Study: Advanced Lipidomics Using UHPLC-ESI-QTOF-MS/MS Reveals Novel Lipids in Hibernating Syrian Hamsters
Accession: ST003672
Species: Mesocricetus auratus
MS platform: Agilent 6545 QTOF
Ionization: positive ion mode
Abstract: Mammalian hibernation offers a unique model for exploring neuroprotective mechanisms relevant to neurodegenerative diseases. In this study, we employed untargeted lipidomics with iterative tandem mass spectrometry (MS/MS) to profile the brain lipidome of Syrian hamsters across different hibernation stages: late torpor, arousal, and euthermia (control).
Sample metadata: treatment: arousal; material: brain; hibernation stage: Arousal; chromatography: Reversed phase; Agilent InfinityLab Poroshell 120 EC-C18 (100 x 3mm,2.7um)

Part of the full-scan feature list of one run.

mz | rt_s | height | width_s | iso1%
364.312 | 159 | 5.0e2 | 8 | -
528.308 | 160 | 2.9e3 | 5 | 27
572.371 | 160 | 6.7e2 | 4 | -
228.900 | 160 | 5.6e2 | 34 | -
316.321 | 161 | 1.1e3 | 9 | -
462.290 | 161 | 8.2e2 | 62 | -
341.209 | 161 | 8.2e2 | 4 | -
502.290 | 162 | 1.9e3 | 5 | 27
302.305 | 162 | 1.4e3 | 8 | -
352.321 | 162 | 1.3e3 | 6 | -
336.312 | 162 | 9.2e2 | 16 | -
524.273 | 162 | 8.8e2 | 5 | -
319.284 | 162 | 7.5e2 | 11 | -
361.223 | 162 | 6.8e2 | 146 | -
498.256 | 163 | 2.1e3 | 4 | -
368.352 | 163 | 1.3e3 | 5 | 36
430.342 | 164 | 1.8e3 | 4 | -
372.289 | 164 | 8.9e2 | 4 | -
171.156 | 165 | 5.2e2 | 28 | -
530.323 | 166 | 3.5e3 | 5 | 31
552.306 | 166 | 8.3e2 | 4 | -
580.408 | 167 | 2.6e3 | 5 | 39
275.258 | 167 | 1.2e3 | 5 | -
172.132 | 167 | 4.8e2 | 14 | -
403.233 | 168 | 2.3e3 | 134 | -
626.340 | 168 | 1.4e3 | 5 | -
370.271 | 168 | 8.5e2 | 5 | -
324.290 | 169 | 1.2e3 | 5 | -
382.343 | 169 | 1.1e3 | 4 | -
329.160 | 169 | 8.4e2 | 97 | -
325.292 | 169 | 7.2e2 | 7 | -
572.371 | 170 | 1.8e3 | 6 | 42
273.185 | 170 | 7.8e2 | 43 | -
610.334 | 171 | 7.4e2 | 6 | -
583.324 | 172 | 1.7e3 | 5 | -
606.274 | 172 | 8.1e2 | 5 | -
712.219 | 172 | 5.1e2 | 5 | -
524.272 | 173 | 2.9e3 | 6 | 29
455.348 | 173 | 5.7e2 | 80 | -
103.956 | 174 | 5.2e2 | 56 | -
